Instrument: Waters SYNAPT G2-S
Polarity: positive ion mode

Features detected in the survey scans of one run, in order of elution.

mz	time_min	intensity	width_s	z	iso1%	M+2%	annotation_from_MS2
469.167	3.12	2.9e3	20	-	-	-
107.049	3.12	2.4e3	12	-	-	-
113.964	3.12	2.3e3	58	-	-	-
423.161	3.12	1.9e3	12	-	-	-
247.095	3.12	1.7e3	15	-	-	-
287.124	3.18	8.2e3	17	-	-	-
187.111	3.18	3.4e3	20	-	-	-
427.156	3.18	3.1e3	34	-	-	-
471.182	3.26	7.0e3	29	-	-	-
453.173	3.26	4.0e3	24	-	-	-
455.189	3.26	4.0e3	29	-	-	-
385.117	3.32	1.6e4	12	-	-	-
305.162	3.32	4.9e3	12	-	-	-
225.131	3.32	3.1e3	15	-	-	-
114.058	3.32	1.9e3	15	-	-	-
180.088	3.32	1.8e3	12	-	-	-
429.083	3.32	1.5e3	12	-	-	-
451.158	3.40	6.4e3	33	1	27	-
330.202	3.40	5.7e3	15	-	-	-
383.101	3.40	5.6e3	15	-	-	-
235.151	3.40	4.2e3	15	-	-	-
269.115	3.40	3.1e3	15	-	-	-
239.108	3.40	2.2e3	15	-	-	-
225.026	3.40	1.9e3	15	-	-	-
326.171	3.40	1.9e3	15	-	-	-
265.085	3.40	1.9e3	15	-	-	-
107.041	3.40	1.6e3	15	-	-	-
411.167	3.46	1.5e4	12	-	-	-
462.196	3.46	1.1e4	15	1	16	-
181.072	3.46	1.0e4	25	-	-	-
237.025	3.46	7.4e3	12	-	-	-
135.070	3.46	5.3e3	12	-	-	-
284.164	3.46	4.8e3	15	-	-	-
229.124	3.46	3.9e3	15	-	-	-
316.187	3.46	3.6e3	15	-	-	-
177.150	3.46	3.4e3	12	-	-	-
295.128	3.46	1.9e3	15	-	-	-
209.063	3.46	1.6e3	12	-	-	-
297.053	3.46	1.5e3	12	-	-	-
483.145	3.66	5.3e4	12	-	-	-
267.121	3.66	1.7e4	24	-	-	-
130.065	3.66	5.3e3	12	-	-	-
385.145	3.66	5.2e3	12	1	21	-
249.111	3.66	5.1e3	12	-	-	-
207.100	3.66	5.1e3	12	-	-	-
209.115	3.66	2.2e3	12	-	-	-
291.132	3.66	1.7e3	29	-	-	-
423.161	3.66	1.5e3	12	-	-	-
383.130	3.74	3.2e4	17	-	-	-
481.130	3.74	1.1e4	17	1	21	-
449.106	3.74	7.6e3	25	-	-	-
473.199	3.74	4.3e3	17	-	-	-
223.095	3.74	3.4e3	17	-	-	-
427.193	3.74	3.0e3	17	-	-	-
387.162	3.74	2.5e3	17	-	-	-
449.140	3.80	4.6e4	22	-	-	-
118.065	3.80	8.7e3	17	-	-	-
413.213	3.80	6.5e3	17	-	-	-
251.126	3.80	6.3e3	17	-	-	-
233.116	3.80	4.5e3	13	-	-	-
269.135	3.80	3.9e3	24	-	-	-
263.089	3.80	3.9e3	17	-	-	-
344.243	3.80	3.5e3	29	-	-	-
253.141	3.80	2.3e3	29	-	-	-
225.110	3.80	2.0e3	45	-	-	-
425.177	3.80	1.9e3	20	-	-	-
137.059	3.80	1.8e3	25	-	-	-
273.111	3.80	1.6e3	15	-	-	-
425.142	3.88	3.9e3	15	1	24	-
326.196	3.88	3.2e3	12	-	-	-
407.131	3.88	2.1e3	29	-	-	-
229.141	3.94	3.8e3	40	1	17	-
185.115	3.94	2.7e3	15	-	-	-
159.957	3.94	2.1e3	40	-	-	-
180.102	3.94	1.6e3	37	-	-	-
230.072	3.99	3.4e4	20	-	-	-
638.356	3.99	3.2e4	12	-	-	-
399.161	3.99	3.9e3	15	-	-	-
423.125	3.99	3.1e3	24	1	18	-
167.072	3.99	2.6e3	24	-	-	-
471.182	3.99	1.6e3	12	-	-	-
274.201	4.07	1.8e4	20	-	-	-
265.104	4.07	1.1e4	29	1	16	-
161.059	4.07	7.3e3	24	-	-	-
451.192	4.07	4.7e3	17	-	-	-
133.065	4.07	2.7e3	13	-	-	-
195.912	4.07	1.8e3	37	-	-	-
328.211	4.13	2.4e4	17	-	-	-
227.059	4.13	1.2e4	17	-	-	-
139.006	4.13	3.5e3	17	-	-	-
431.131	4.13	3.3e3	13	-	-	-
286.201	4.13	3.2e3	13	-	-	-
113.964	4.13	3.2e3	40	-	-	-
137.987	4.13	3.1e3	40	-	-	-
409.146	4.13	2.9e3	29	-	-	-
221.116	4.13	2.9e3	17	-	-	-
225.148	4.13	2.7e3	40	-	-	-
245.078	4.13	1.7e3	37	-	-	-
167.107	4.21	1.9e3	17	-	-	-
144.102	4.21	1.6e3	40	-	-	-
149.096	4.21	1.6e3	20	-	-	-
281.076	4.27	1.8e3	17	-	-	-
171.080	4.27	1.7e3	34	-	-	-
233.101	4.41	6.9e3	20	-	-	-
387.115	4.41	3.0e3	15	-	-	-
333.061	4.41	2.8e3	52	-	-	-
389.001	4.47	8.5e4	15	-	-	-
328.139	4.47	1.1e4	12	-	-	-
275.067	4.47	3.0e3	15	-	-	-
147.085	4.47	2.9e3	15	-	-	-
225.099	4.47	2.7e3	15	-	-	-
114.042	4.47	1.8e3	24	-	-	-
370.073	4.55	6.2e4	12	-	-	-
311.080	4.55	2.3e4	12	1	18	-
193.020	4.55	1.5e4	20	-	-	-
135.087	4.55	1.0e4	12	-	-	-
193.078	4.55	8.4e3	12	-	-	-
153.094	4.55	7.6e3	12	-	-	-
265.085	4.55	6.1e3	12	-	-	-
107.062	4.55	6.1e3	17	-	-	-
247.079	4.55	5.2e3	13	-	-	-
148.080	4.55	2.0e3	20	-	-	-
105.047	4.55	1.5e3	20	-	-	-
331.157	4.61	4.1e3	25	-	-	-
113.940	4.69	3.5e3	28	-	-	-
177.128	4.69	1.5e3	17	-	-	-
193.121	4.75	2.3e3	12	-	-	-
207.066	4.75	1.6e3	17	-	-	-
303.086	4.89	3.2e4	15	-	-	-
435.068	4.89	8.5e3	12	-	-	-
333.130	4.89	6.3e3	12	-	-	-
325.068	4.89	4.1e3	20	-	-	-
203.107	4.89	2.4e3	15	-	-	-
286.201	4.94	1.6e6	15	-	-	-	C15H28NO4+
249.110	4.94	5.7e3	15	-	-	-
209.117	4.94	4.8e3	12	-	-	-
229.141	4.94	4.8e3	52	-	-	-
144.102	4.94	3.7e3	20	-	-	-
370.221	4.94	3.4e3	15	-	-	-
453.208	4.94	2.3e3	15	-	-	-
251.125	4.94	2.1e3	15	-	-	-
298.048	4.94	1.9e3	12	-	-	-
267.120	5.02	4.6e4	17	1	13	-
449.177	5.02	1.6e4	12	1	41	-
180.102	5.02	1.2e4	12	1	15	-
311.080	5.02	4.2e3	68	-	-	-
151.075	5.02	3.3e3	17	-	-	-
265.143	5.02	2.4e3	17	-	-	-
289.101	5.02	2.3e3	17	-	-	-
191.106	5.02	1.8e3	17	-	-	-
149.096	5.02	1.5e3	17	-	-	-
330.227	5.08	4.0e4	17	-	-	-
159.957	5.08	3.2e3	52	-	-	-
195.912	5.08	1.8e3	52	-	-	-
293.139	5.08	1.4e3	23	-	-	-
137.987	5.16	3.9e3	52	-	-	-
235.169	5.16	2.3e3	25	-	-	-
190.933	5.16	1.7e3	52	-	-	-
144.992	5.16	1.6e3	52	-	-	-
209.938	5.16	1.5e3	52	-	-	-
363.104	5.22	4.2e3	23	-	-	-
225.148	5.22	2.8e3	52	1	15	-
297.167	5.22	2.7e3	37	1	14	21
455.186	5.22	2.4e3	28	-	-	-
407.130	5.22	2.1e3	28	-	-	-
328.211	5.30	9.7e3	12	1	20	-
463.156	5.36	2.4e5	12	1	19	-	C21H28NaO10+
151.075	5.36	4.2e4	12	-	-	-
473.230	5.36	2.2e4	25	-	-	-
265.143	5.36	1.9e4	12	-	-	-
247.132	5.36	1.7e4	12	-	-	-
485.137	5.36	5.9e3	20	-	-	-
123.081	5.36	4.1e3	20	-	-	-
374.252	5.36	4.1e3	20	-	-	-
229.122	5.36	3.9e3	20	-	-	-
229.049	5.36	2.9e3	20	-	-	-
203.107	5.36	2.6e3	17	-	-	-
254.023	5.36	1.8e3	28	-	-	-
223.094	5.36	1.7e3	28	-	-	-
380.187	5.36	1.7e3	12	-	-	-
239.059	5.36	1.5e3	23	-	-	-
497.139	5.42	1.3e4	23	1	23	-
299.127	5.42	4.5e3	20	-	-	-
115.054	5.42	1.8e3	15	-	-	-
286.201	5.50	4.7e4	17	1	14	-
409.145	5.50	2.4e3	37	-	-	-
139.988	5.50	1.9e3	52	-	-	-
227.127	5.50	1.8e3	17	-	-	-
126.971	5.50	1.6e3	52	-	-	-
455.186	5.50	1.6e3	20	-	-	-
371.166	5.55	8.5e3	17	-	-	-
305.185	5.55	6.3e3	28	-	-	-
407.166	5.55	5.8e3	20	-	-	-
247.096	5.55	5.2e3	12	-	-	-
267.120	5.55	4.1e3	20	-	-	-
180.102	5.55	4.0e3	17	-	-	-
345.178	5.55	2.8e3	25	-	-	-
425.140	5.63	3.2e3	28	-	-	-
369.151	5.63	2.1e3	12	-	-	-
373.146	5.63	1.6e3	17	-	-	-
